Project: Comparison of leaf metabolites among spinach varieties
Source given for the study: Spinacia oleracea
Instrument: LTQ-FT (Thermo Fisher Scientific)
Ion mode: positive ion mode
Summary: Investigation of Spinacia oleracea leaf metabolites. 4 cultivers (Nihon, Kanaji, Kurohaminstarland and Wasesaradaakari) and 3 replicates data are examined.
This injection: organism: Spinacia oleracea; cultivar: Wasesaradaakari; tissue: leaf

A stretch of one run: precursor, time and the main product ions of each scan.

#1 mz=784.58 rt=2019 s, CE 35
445.62:263, 501.91:520, 504.25:827, 522.43:1000, 553.97:705, 601.45:945, 604.45:330, 637.33:267, 724.96:431, 766.05:558

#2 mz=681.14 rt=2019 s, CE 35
260.12:33, 314.06:165, 329.11:1000, 353.04:37

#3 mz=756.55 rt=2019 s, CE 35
442.06:339, 478.41:866, 496.41:606, 500.47:1000, 597.44:474, 616.96:243, 627.47:247, 663.24:187, 700.29:227, 733.30:478

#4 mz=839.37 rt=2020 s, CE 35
521.60:50, 539.50:27, 553.25:37, 579.19:53, 595.67:119, 601.35:50, 613.45:1000, 708.22:28, 807.12:32, 821.52:91

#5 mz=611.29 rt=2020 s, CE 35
195.13:140, 196.15:108, 397.19:356, 398.21:595, 399.28:783, 448.17:149, 449.21:641, 450.16:1000, 578.52:94, 579.24:371

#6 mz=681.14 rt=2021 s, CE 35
260.17:30, 314.11:152, 329.05:1000, 353.10:36

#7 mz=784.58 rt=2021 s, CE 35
501.80:410, 502.48:959, 504.29:1000, 505.77:271, 522.51:907, 553.62:295, 557.38:312, 751.40:409, 761.78:323, 767.45:351

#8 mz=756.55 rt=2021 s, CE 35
318.34:186, 478.07:577, 492.45:164, 496.27:1000, 500.42:872, 595.42:218, 612.93:369, 640.50:176, 649.02:245, 736.12:256

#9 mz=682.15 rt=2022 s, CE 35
260.10:40, 261.08:21, 314.09:182, 315.16:160, 329.05:919, 330.09:1000, 353.08:35, 354.12:45

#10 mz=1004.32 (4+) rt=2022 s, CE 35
652.26:288, 713.42:267, 748.32:464, 842.23:235, 882.39:561, 989.55:546, 1092.66:652, 1170.40:475, 1274.33:241, 1310.13:1000

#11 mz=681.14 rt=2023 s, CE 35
260.13:31, 314.07:156, 329.08:1000, 353.09:38

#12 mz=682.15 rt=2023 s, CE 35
260.05:37, 261.17:25, 314.12:201, 315.13:164, 329.07:997, 330.08:1000, 353.10:50, 354.13:38
